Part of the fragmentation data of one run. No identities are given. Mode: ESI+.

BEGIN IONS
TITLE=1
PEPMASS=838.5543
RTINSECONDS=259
235.1441 29
261.1625 25
287.1795 20
310.2197 45
313.1939 20
346.2155 21
372.2333 24
395.2709 19
480.3302 19
701.4006 57
702.4055 21
735.4857 24
820.5447 100
821.5463 51
END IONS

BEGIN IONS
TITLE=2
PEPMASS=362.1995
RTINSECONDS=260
124.0787 22
133.0874 22
150.0951 44
157.1026 60
176.1111 58
177.1147 21
185.1339 38
199.1520 49
200.1310 21
202.1271 41
233.0739 21
284.2054 23
359.6920 35
362.1980 100
END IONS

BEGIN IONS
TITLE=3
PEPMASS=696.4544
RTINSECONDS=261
131.0733 5
133.0897 100
134.0927 5
175.1005 9
177.1168 61
178.1189 6
221.1439 13
265.1696 7
309.1983 5
353.2239 5
679.4269 19
680.4279 6
696.4553 13
END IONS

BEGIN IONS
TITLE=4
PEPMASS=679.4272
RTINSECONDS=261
117.0948 9
131.0718 6
133.0896 100
134.0925 7
171.1176 5
175.1009 10
177.1161 62
178.1206 5
221.1440 13
265.1711 6
353.2334 5
438.7520 4
494.2887 5
679.4336 4
END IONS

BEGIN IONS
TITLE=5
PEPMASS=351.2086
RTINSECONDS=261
102.0702 14
122.0960 13
129.9973 11
133.0891 100
136.0788 12
144.0793 27
159.1012 11
175.1196 19
177.1157 55
191.0808 11
196.1017 59
221.1434 12
261.1293 11
287.1396 14
END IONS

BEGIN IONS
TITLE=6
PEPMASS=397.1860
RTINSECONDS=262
117.0731 7
118.0688 21
130.0694 5
131.0763 5
144.0846 7
146.1002 6
162.0951 5
164.0748 18
190.0911 89
191.0940 11
351.1787 100
352.1813 20
397.1848 6
END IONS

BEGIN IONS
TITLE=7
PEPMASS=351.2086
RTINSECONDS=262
120.0810 26
124.0788 20
133.0883 100
144.0803 40
145.0816 19
177.1167 74
180.1052 19
187.0886 19
196.1026 46
197.1022 21
217.1015 31
221.1439 35
328.1872 24
334.2274 20
END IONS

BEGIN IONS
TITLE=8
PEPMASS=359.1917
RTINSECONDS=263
133.0884 32
145.0200 39
161.0692 23
174.0751 22
189.0493 38
199.1850 24
207.0583 44
233.0753 81
240.1180 27
251.0845 32
277.1025 53
321.1311 30
337.1792 47
359.1900 100
END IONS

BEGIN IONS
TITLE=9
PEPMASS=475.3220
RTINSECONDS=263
98.0629 27
124.0795 26
150.0946 44
176.1108 43
202.1272 28
211.1505 100
242.1576 52
254.1795 65
255.1660 89
261.1659 38
268.1740 82
287.1836 31
296.2069 47
310.7011 40
END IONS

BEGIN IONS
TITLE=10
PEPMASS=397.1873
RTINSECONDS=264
117.0732 6
118.0697 19
131.0755 6
144.0853 6
146.1007 5
164.0747 17
190.0918 93
191.0948 12
351.1798 100
352.1830 23
397.1863 8
END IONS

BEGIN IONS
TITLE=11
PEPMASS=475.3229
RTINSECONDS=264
150.0960 32
176.1115 35
200.1325 29
202.1285 43
211.1521 72
235.1508 30
242.1594 36
254.1815 52
255.1670 100
261.1682 31
268.1751 77
287.1833 24
296.2068 36
310.7023 39
END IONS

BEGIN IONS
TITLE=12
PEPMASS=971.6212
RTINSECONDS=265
155.0745 1
191.0965 1
217.1074 1
494.2950 2
495.8080 1
500.2495 1
709.4880 1
710.4943 1
781.4298 1
842.0775 1
932.6298 1
969.0864 1
969.5933 1
971.6218 100
END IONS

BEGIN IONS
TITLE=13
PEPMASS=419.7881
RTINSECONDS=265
124.0791 20
150.0959 41
157.1042 19
170.1106 26
176.1115 40
198.1432 100
200.1333 20
202.1287 36
213.1412 21
235.1500 21
242.1574 20
255.1664 61
261.1665 24
310.2247 18
END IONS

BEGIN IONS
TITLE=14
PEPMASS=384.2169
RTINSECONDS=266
133.0918 5
177.1172 6
189.0488 3
189.0894 3
218.1056 3
233.0777 5
331.6942 4
360.1952 3
374.2222 7
374.7227 4
375.2160 3
381.7083 9
382.2112 5
384.2166 100
END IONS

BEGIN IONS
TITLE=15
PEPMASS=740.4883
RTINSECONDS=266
131.0747 10
133.0906 100
134.0943 8
175.1020 12
177.1175 65
178.1208 8
221.1443 20
265.1727 12
309.2012 9
353.2285 6
397.2536 5
723.4597 26
724.4644 10
740.4874 19
END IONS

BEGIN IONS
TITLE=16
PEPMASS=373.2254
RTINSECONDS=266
102.0712 8
133.0902 100
134.0908 10
144.0809 22
150.0951 7
166.0963 10
175.1048 10
176.1107 6
177.1172 70
202.1240 6
221.1442 16
261.1385 11
287.1534 12
303.1524 13
END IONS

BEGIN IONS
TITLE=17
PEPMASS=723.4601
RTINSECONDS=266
131.0746 11
133.0910 100
150.0957 9
175.1033 9
177.1180 41
199.1516 9
209.1347 14
221.1456 12
235.1513 11
261.1671 14
284.2095 12
287.1808 9
624.4308 10
709.4867 29
END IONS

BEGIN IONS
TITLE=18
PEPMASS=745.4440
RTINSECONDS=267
133.0914 1
709.4782 1
745.4442 100
END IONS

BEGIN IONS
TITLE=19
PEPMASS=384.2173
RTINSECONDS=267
133.0914 10
145.0214 9
169.0025 7
177.1194 7
233.0781 12
251.0907 6
277.1052 10
298.1706 7
359.6936 9
374.2189 16
374.7250 9
381.7092 12
382.2108 14
384.2181 100
END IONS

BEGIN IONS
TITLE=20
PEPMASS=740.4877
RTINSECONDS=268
131.0753 10
133.0910 100
134.0957 12
175.1018 14
177.1174 96
178.1212 11
221.1446 17
265.1759 18
309.1979 10
353.2274 8
494.2992 9
723.4606 26
724.4651 9
740.4879 23
END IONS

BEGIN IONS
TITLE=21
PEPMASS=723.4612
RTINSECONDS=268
133.0909 100
152.1099 11
176.1134 15
177.1175 39
199.1563 19
235.1514 17
261.1677 22
284.2115 23
287.1837 12
313.2024 12
438.7664 21
494.3043 23
624.4266 15
709.4853 30
END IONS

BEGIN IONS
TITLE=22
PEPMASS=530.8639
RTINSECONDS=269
150.0966 23
176.1134 22
224.1621 30
242.1605 50
255.1689 100
261.1678 33
267.1915 39
268.1759 69
281.1844 26
287.1857 30
309.2175 95
309.7183 45
310.7052 48
323.7137 40
END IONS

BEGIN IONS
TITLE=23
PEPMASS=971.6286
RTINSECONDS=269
155.0794 1
227.1156 1
347.2303 1
438.7559 1
494.2989 2
494.8069 1
549.8322 2
550.3424 3
550.8380 1
932.6526 2
933.6861 1
968.6235 1
969.6255 1
971.6284 100
END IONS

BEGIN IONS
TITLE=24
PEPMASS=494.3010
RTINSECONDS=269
120.0847 4
189.0963 4
197.1410 4
261.1678 4
414.7370 7
415.2392 6
442.7668 7
443.2717 6
443.7689 5
451.7722 6
452.2738 6
485.2990 15
485.7956 15
494.3009 100
END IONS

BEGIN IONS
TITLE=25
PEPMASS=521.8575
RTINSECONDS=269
133.0888 42
138.0992 49
159.0943 47
162.0995 52
210.1192 40
221.1066 41
326.1939 40
368.6548 39
438.7687 100
439.2704 50
477.8140 50
514.8203 47
519.2715 50
519.8098 43
END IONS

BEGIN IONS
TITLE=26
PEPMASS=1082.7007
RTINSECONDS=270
156.0726 1
446.7537 1
485.2730 1
494.8098 2
550.3594 2
550.8578 1
558.3149 1
606.3853 1
669.1295 1
892.4942 1
1043.7251 3
1080.6471 1
1080.6942 1
1082.7007 100
END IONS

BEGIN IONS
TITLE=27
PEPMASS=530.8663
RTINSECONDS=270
150.0977 29
176.1144 33
235.1530 27
242.1617 62
255.1693 91
261.1701 27
267.1939 37
268.1779 70
287.1859 33
309.2191 100
309.7210 55
310.7053 63
311.2083 24
323.7152 47
END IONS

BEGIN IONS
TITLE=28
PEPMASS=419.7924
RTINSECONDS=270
124.0811 20
150.0976 36
157.1059 25
170.1145 33
176.1142 39
198.1464 100
200.1349 22
202.1307 23
225.1726 22
235.1521 21
242.1613 27
255.1698 67
261.1702 30
287.1855 19
END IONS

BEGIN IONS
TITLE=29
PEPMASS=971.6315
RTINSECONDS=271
155.0751 2
346.2267 1
429.2729 1
439.2728 1
472.2056 1
494.3055 2
510.3357 1
549.8398 1
550.3414 3
847.5663 1
932.6450 1
933.6387 1
969.0901 1
971.6321 100
END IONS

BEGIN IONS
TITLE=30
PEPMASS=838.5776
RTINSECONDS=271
235.1528 31
261.1696 40
287.1872 29
310.2274 38
313.2027 23
372.2395 16
457.2996 16
650.4485 17
735.5108 23
736.5068 19
820.5657 100
821.5684 51
822.5702 17
838.5733 28
END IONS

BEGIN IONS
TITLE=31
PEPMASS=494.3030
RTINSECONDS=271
120.0853 3
150.0898 3
228.1401 3
251.1400 3
257.1291 3
263.1053 3
357.7157 3
442.7700 8
443.2756 6
451.7679 6
485.2989 18
485.8010 13
487.3019 4
494.3030 100
END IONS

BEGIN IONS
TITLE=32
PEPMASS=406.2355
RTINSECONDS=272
133.0913 5
144.0824 2
177.1212 4
189.0520 2
196.0912 2
199.1044 2
218.1091 2
233.0782 3
251.0929 3
277.1051 2
403.2235 2
403.7281 6
404.2276 5
406.2351 100
END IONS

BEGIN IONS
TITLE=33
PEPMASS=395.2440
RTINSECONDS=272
118.0711 19
131.0767 10
133.0920 68
144.0849 19
146.1002 13
164.0758 14
166.0959 13
177.1197 53
190.0947 71
191.0995 9
272.1400 50
351.1847 100
352.1906 14
393.2194 10
END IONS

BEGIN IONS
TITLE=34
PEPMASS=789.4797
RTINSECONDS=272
133.0927 1
134.0940 1
177.1194 1
549.8364 1
550.3434 1
770.5154 1
789.4791 100
END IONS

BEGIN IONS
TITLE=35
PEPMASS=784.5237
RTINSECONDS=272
131.0763 13
133.0921 100
134.0954 16
175.1046 21
177.1192 62
219.1283 8
221.1483 15
223.1700 5
265.1751 7
309.2029 9
550.3450 6
767.4923 26
768.4951 9
784.5253 22
END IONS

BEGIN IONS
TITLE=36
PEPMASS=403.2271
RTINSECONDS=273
133.0935 25
144.0829 17
145.0220 12
177.1194 19
189.0500 16
196.0923 13
218.1107 18
233.0782 18
240.1231 13
251.0911 12
262.1383 14
277.1086 25
381.2104 17
403.2260 100
END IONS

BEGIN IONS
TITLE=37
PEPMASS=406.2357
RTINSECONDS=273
110.0767 4
133.0936 10
174.0829 4
177.1216 5
207.0633 5
217.1091 3
259.0972 3
273.1430 4
294.1551 3
303.1264 3
382.2268 4
403.7325 7
404.2310 8
406.2351 100
END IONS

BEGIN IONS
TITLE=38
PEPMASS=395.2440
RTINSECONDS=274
117.0775 14
118.0722 11
131.0788 13
133.0920 25
144.0843 27
164.0778 17
177.1194 17
190.0940 62
212.1176 9
235.1219 9
272.1402 49
287.1581 9
351.1858 100
352.1906 21
END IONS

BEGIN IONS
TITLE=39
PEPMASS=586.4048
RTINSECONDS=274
242.1627 38
255.1703 72
261.1713 23
268.1789 47
297.6985 32
310.7071 61
322.2282 100
322.7294 34
323.7156 66
324.2188 28
336.7237 30
364.7569 58
365.2593 26
379.2508 24
END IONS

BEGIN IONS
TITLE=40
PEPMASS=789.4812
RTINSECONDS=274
133.0892 2
155.0791 1
254.1750 1
255.1742 2
320.2269 1
325.1725 1
494.3037 1
494.7853 1
494.8240 1
549.8553 2
605.3552 2
606.3641 1
617.8107 1
789.4805 100
END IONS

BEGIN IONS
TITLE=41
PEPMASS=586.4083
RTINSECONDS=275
235.1553 28
242.1634 31
255.1727 78
268.1802 47
279.7016 30
297.7015 33
310.7094 60
322.2300 100
322.7328 50
323.7177 56
336.7249 34
364.7579 71
365.2600 27
379.2551 34
END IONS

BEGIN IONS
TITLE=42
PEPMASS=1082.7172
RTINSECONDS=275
155.1005 1
177.1290 1
549.8506 2
550.3453 1
550.8584 1
594.3921 1
605.3914 3
605.8853 1
606.3868 1
971.6494 1
1043.7220 1
1061.7300 1
1080.6934 1
1082.7158 100
END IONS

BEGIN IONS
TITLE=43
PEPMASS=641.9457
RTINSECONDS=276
242.1621 33
255.1723 42
268.1792 23
297.7033 43
310.7095 54
323.7173 37
335.2372 32
336.7257 24
366.2473 30
377.7672 100
378.2673 43
379.2549 45
379.7580 25
420.2968 31
END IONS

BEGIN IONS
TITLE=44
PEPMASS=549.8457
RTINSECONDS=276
120.0867 2
159.1003 2
189.0977 2
236.1279 2
261.1703 2
279.1663 2
320.2169 2
498.3221 2
507.3189 4
507.8227 2
540.8378 5
541.3406 7
542.8459 2
549.8462 100
END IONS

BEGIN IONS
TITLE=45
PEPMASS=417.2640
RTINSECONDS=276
133.0939 100
138.0997 22
144.0864 26
150.0986 44
157.1111 26
159.1019 27
169.1120 23
176.1169 32
177.1230 84
198.1491 66
202.1338 24
242.1644 21
255.1748 61
261.1746 31
END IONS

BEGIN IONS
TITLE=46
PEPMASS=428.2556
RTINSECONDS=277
120.0874 2
133.0939 5
136.0860 3
144.0860 3
177.1212 5
221.1477 3
233.0829 6
251.0902 2
277.1126 3
403.7365 4
425.2447 5
425.7460 8
426.2503 5
428.2556 100
END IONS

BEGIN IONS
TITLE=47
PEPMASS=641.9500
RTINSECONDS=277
242.1662 43
255.1748 56
268.1822 29
297.7035 52
310.7112 76
311.2147 36
323.7194 62
335.2420 36
336.7283 30
366.2491 43
377.7695 100
378.2710 48
379.2574 71
420.2996 42
END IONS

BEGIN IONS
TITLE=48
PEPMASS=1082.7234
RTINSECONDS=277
162.1006 1
494.3276 2
549.8362 2
550.3484 2
558.3407 1
576.3663 1
605.3719 2
605.4038 1
605.8860 1
660.9223 1
661.4436 1
1043.7317 1
1061.7551 1
1082.7228 100
END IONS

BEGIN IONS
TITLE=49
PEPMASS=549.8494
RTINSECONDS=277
159.1035 2
279.1659 2
334.7148 2
414.7479 2
427.7546 3
498.3241 2
498.8178 2
507.3228 3
507.8180 4
540.8411 11
541.3438 3
541.8491 2
542.8561 2
549.8502 100
END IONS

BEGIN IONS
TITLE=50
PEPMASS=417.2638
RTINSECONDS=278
124.0828 19
133.0942 100
143.1273 21
144.0865 49
159.1013 26
170.1174 24
176.1171 28
177.1221 90
180.1129 20
198.1498 60
235.1579 29
241.1793 25
255.1733 55
347.1921 23
END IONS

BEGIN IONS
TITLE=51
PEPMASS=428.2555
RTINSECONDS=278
120.0897 5
133.0957 5
166.0969 6
176.1176 7
177.1217 7
180.1149 6
207.0611 5
242.1604 6
268.1806 6
310.7126 5
425.2471 6
425.7493 7
426.2487 5
428.2559 100
END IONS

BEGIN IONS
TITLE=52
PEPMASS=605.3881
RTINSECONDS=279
133.0956 2
173.0900 2
187.0911 2
333.2256 4
347.7307 2
376.2539 2
426.1809 2
562.8538 4
563.3564 2
565.8773 2
596.3727 2
596.8856 3
598.3946 2
605.3859 100
END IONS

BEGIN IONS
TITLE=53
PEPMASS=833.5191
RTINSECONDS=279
133.0930 2
275.1293 2
308.7083 2
346.2265 2
550.3404 3
576.3472 2
588.3105 3
605.3171 2
619.8546 2
660.9183 4
663.9431 2
673.3469 4
829.5417 2
833.5200 100
END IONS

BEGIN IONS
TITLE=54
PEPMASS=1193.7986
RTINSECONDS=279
141.0636 2
155.0791 1
549.8582 2
605.3976 3
605.8845 1
606.3901 2
607.3859 1
660.9349 1
661.4220 2
661.9313 1
669.4170 2
1191.7542 1
1192.1907 1
1193.7969 100
END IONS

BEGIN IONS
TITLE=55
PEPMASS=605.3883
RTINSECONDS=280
133.0949 2
150.1004 2
229.1677 2
261.1715 2
264.1489 2
279.1724 2
321.6979 2
333.7252 2
364.2301 2
562.8574 3
563.3640 2
596.3876 2
596.8900 3
605.3870 100
END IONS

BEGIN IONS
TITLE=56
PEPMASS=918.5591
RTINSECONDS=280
127.0455 1
140.1161 4
145.0623 2
162.1376 4
163.0706 2
173.0888 1
432.3737 6
594.4343 1
605.8766 1
882.5408 2
883.5457 1
900.5411 6
901.5494 4
918.5594 100
END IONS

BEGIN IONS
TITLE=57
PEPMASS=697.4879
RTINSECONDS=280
242.1661 43
255.1748 66
297.7034 75
310.7124 100
311.2140 43
323.7189 57
366.2485 49
379.2583 77
390.7777 65
391.2806 37
433.3081 82
433.8097 41
434.7933 34
688.9837 34
END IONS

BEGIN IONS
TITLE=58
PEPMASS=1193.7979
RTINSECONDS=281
155.0819 2
191.1032 2
301.1232 2
550.3557 1
551.3511 1
660.9111 1
661.4213 2
716.9521 1
717.4481 1
918.5704 1
1154.8170 2
1173.8384 2
1191.7797 2
1193.8007 100
END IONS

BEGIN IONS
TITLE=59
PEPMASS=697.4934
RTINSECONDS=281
242.1673 48
255.1756 68
268.1846 39
297.7038 65
310.7137 100
323.7227 87
366.2516 64
366.7523 40
379.2603 70
390.7827 75
392.2680 40
433.3118 100
433.8109 54
434.7980 39
END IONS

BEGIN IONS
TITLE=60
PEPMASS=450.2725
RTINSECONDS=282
120.0901 6
133.0981 3
144.0853 5
177.1227 8
180.1102 4
188.0832 4
233.0800 5
261.1437 3
262.1443 4
447.2675 11
447.7640 10
448.2646 4
448.7676 4
450.2740 100
END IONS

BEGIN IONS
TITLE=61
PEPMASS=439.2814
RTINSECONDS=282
102.0748 12
131.0774 13
133.0949 100
144.0865 37
166.1030 13
177.1245 55
178.1281 10
199.1079 15
221.1483 18
294.1796 13
303.1808 11
331.2001 10
419.2617 11
437.2528 13
END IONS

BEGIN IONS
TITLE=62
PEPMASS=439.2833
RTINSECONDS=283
110.0797 33
120.0895 29
133.0952 100
144.0874 50
156.0865 26
166.0988 26
177.1245 75
213.1326 23
221.1497 47
294.1798 22
302.8497 18
331.2018 42
347.1900 21
437.2571 28
END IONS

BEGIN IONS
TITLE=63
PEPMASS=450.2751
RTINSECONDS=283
120.0908 12
133.0962 4
138.0663 5
144.0909 5
177.1239 9
187.1181 4
216.1520 4
219.1639 6
233.0872 4
391.1811 4
447.2625 8
447.7721 5
448.2715 5
450.2749 100
END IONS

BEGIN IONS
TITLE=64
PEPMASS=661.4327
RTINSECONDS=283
253.1573 4
255.1803 4
266.1677 4
321.7060 5
322.2068 3
390.2561 3
431.2897 4
431.7901 3
576.4082 3
654.4432 4
654.9276 3
658.4127 3
659.4194 3
661.4335 100
END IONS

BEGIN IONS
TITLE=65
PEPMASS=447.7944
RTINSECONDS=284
120.0896 87
129.1091 41
133.0962 100
144.0867 52
177.1257 42
188.1160 61
196.0953 54
233.0834 43
244.1432 38
251.0978 43
262.1398 38
277.1109 43
321.1442 37
425.2514 50
END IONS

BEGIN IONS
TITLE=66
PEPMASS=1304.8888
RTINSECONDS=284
173.0918 2
193.0851 2
550.4280 2
660.9135 2
662.9286 2
716.4558 2
716.9821 2
779.2872 2
912.4675 2
1265.8834 2
1266.9236 2
1283.9050 2
1284.9260 2
1304.8877 100
END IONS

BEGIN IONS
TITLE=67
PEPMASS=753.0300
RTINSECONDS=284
255.1763 42
297.7043 66
310.7142 62
366.2519 70
379.2603 78
392.2673 44
421.7910 46
434.7985 42
446.3178 79
446.8193 51
488.8487 100
503.3425 43
744.0255 62
744.5288 48
END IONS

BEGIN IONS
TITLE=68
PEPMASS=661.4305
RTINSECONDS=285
253.1609 5
266.1638 5
279.1804 3
308.7008 3
334.7205 3
346.2281 4
364.2376 3
377.2390 6
377.7402 4
379.2603 4
388.7620 3
658.4114 4
659.9208 3
661.4302 100
END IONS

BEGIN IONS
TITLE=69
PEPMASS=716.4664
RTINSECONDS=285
235.1590 4
253.1617 5
295.6974 4
321.7023 5
334.7126 6
351.2252 4
401.7763 5
403.2661 4
432.7818 5
444.3003 6
549.8538 5
699.4908 4
709.4801 4
716.4655 100
END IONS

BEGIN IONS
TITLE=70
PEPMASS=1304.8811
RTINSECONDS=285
155.0820 3
177.0906 2
613.3674 3
661.4218 5
661.5344 2
662.7364 2
716.4614 4
716.9894 2
772.0144 2
773.0084 2
1266.8883 2
1302.7920 2
1302.8727 3
1304.8833 100
END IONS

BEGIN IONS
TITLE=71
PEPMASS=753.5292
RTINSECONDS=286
255.1747 49
297.7029 59
310.7132 81
323.7201 59
366.2492 84
366.7502 42
379.2579 100
379.7598 41
434.7964 44
446.3184 97
446.8191 53
447.8063 40
488.8460 62
744.5259 47
END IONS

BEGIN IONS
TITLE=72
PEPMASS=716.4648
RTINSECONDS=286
295.6815 4
308.6949 3
321.7014 4
334.7132 3
360.7389 2
377.2446 3
377.7466 5
390.2513 2
393.7547 3
440.1906 2
444.2950 5
445.7876 3
699.9830 3
716.4638 100
END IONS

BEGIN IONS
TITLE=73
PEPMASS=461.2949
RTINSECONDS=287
102.0720 18
103.0619 14
133.0945 100
134.0944 14
144.0847 27
156.1060 11
166.1044 12
177.1226 52
178.1242 12
221.1537 24
255.1703 14
375.2271 16
390.7740 18
435.2509 19
END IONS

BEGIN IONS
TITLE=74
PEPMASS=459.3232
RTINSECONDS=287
102.0739 35
110.0762 15
124.0884 25
131.0799 15
133.0946 100
134.0944 16
135.1103 16
144.0836 26
153.0959 17
166.0998 19
177.1226 75
185.1742 19
221.1506 17
305.1709 16
END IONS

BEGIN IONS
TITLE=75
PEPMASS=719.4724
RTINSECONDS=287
266.1634 5
364.2364 4
401.7787 7
403.2554 4
444.3069 5
445.7830 5
458.7889 5
709.4565 6
709.4718 5
716.4630 99
716.9659 100
717.4670 63
717.9678 17
719.4709 81
END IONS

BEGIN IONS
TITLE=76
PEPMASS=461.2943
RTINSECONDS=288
102.0727 27
106.0783 20
120.0882 31
129.1109 29
131.0813 22
133.0938 100
144.0853 26
156.0962 27
166.0983 23
177.1245 32
207.1252 81
255.1801 42
268.1825 29
310.7186 28
END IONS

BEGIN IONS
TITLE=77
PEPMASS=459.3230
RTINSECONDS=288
133.0930 96
144.0859 34
155.1104 26
177.1223 100
185.1770 51
188.1083 25
199.1884 29
207.1252 31
213.1721 75
230.1011 25
233.1797 21
245.2036 28
263.1884 23
443.6925 22
END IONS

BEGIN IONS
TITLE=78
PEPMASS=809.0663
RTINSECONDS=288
297.7033 68
310.7103 79
353.2421 97
366.2511 100
366.7531 61
379.7605 74
421.7905 67
422.2913 66
434.7969 87
501.8547 96
502.3572 97
544.3799 71
799.5578 85
800.0548 81
END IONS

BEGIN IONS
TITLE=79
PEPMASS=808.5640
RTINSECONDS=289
297.7032 71
310.7119 87
323.7197 69
353.2403 68
366.2505 100
366.7506 68
379.2585 81
421.7906 63
434.7964 92
501.8538 95
502.3553 71
799.5592 73
800.0575 67
800.5582 55
END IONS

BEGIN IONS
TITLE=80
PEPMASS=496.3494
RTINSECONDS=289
167.0943 15
173.1061 16
175.0957 16
187.1564 15
197.1164 20
204.0913 20
207.1269 19
230.1371 17
298.1954 15
360.1753 17
464.2550 20
485.8019 15
494.2996 75
494.7998 100
END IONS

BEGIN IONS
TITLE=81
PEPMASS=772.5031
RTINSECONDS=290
124.0823 3
266.1655 3
308.6895 4
364.7242 4
366.2427 3
390.7585 3
403.2599 3
420.2830 3
437.2924 3
457.2998 4
475.3122 5
499.8387 4
755.5079 3
772.5046 100
END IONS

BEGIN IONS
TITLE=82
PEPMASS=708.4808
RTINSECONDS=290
253.1561 67
266.1671 68
308.6933 59
310.7088 63
321.7045 100
334.7128 66
377.2419 77
401.7740 63
402.2736 57
444.3012 91
445.7863 62
446.2896 59
458.7985 54
486.8238 58
END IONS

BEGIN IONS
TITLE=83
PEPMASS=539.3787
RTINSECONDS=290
138.1006 61
150.1008 43
235.1579 46
242.1670 70
255.1750 100
261.1772 44
268.1848 49
310.7112 64
323.7207 81
363.2580 42
364.2499 51
379.2589 55
392.2667 64
401.2751 59
END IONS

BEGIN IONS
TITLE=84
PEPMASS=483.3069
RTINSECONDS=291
102.0742 20
124.0886 26
131.0754 23
133.0936 100
136.0876 15
144.0841 64
166.0994 22
177.1227 70
178.1228 16
197.1445 14
221.1517 30
303.1558 14
435.2432 17
481.2875 18
END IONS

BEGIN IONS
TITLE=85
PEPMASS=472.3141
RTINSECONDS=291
102.0748 23
120.0896 13
124.0881 23
133.0949 100
146.1044 11
155.1110 10
177.1238 13
209.1396 10
254.1889 10
284.1575 11
347.1903 15
384.2440 11
454.3183 11
461.7738 12
END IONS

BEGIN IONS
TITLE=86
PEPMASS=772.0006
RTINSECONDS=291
364.2315 4
377.2263 5
377.7450 4
390.2490 5
403.2500 4
457.3092 7
458.7894 4
475.3092 3
499.8325 5
500.3434 4
755.0160 4
755.5067 4
756.0137 4
771.9990 100
END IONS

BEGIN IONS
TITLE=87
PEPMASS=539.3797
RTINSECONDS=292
242.1661 48
255.1732 73
261.1741 37
268.1819 46
297.7047 42
310.7096 100
323.7222 48
327.2222 46
363.2575 65
364.2498 54
379.2571 37
391.9416 40
392.2714 48
401.2740 57
END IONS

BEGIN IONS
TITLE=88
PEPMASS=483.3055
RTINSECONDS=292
117.0769 24
122.0694 24
133.0950 100
144.0862 55
166.0993 40
177.1227 94
202.1216 28
229.1607 27
249.1682 27
265.1778 24
283.1925 25
386.1508 22
392.2081 31
481.2882 40
END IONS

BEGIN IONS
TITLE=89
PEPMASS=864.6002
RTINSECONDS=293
310.7117 100
353.2412 39
366.2513 68
379.2571 70
421.7867 50
434.7940 56
447.8026 53
477.3200 53
490.3311 44
557.3940 53
557.8983 42
855.0906 69
855.5876 63
856.1010 46
END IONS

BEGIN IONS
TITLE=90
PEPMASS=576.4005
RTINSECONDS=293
164.1154 58
242.1653 81
255.1746 67
297.7002 63
310.7113 100
318.8834 54
323.7194 93
324.2193 60
364.2471 78
366.2483 54
379.2555 55
392.9344 58
400.2820 90
401.2764 66
END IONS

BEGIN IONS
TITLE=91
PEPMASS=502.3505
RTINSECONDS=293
138.1009 38
150.1005 38
242.1670 48
255.1747 100
261.1760 41
268.1823 53
310.7098 63
323.7191 54
326.2319 51
327.2226 38
336.7275 48
354.9198 60
364.2498 36
446.3106 37
END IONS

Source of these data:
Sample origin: Homo sapiens
Acquired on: maXis
Study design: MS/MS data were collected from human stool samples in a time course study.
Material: stool
Method: maXis instrument, MS/MS
Title: Human Stool Study from Human Stool
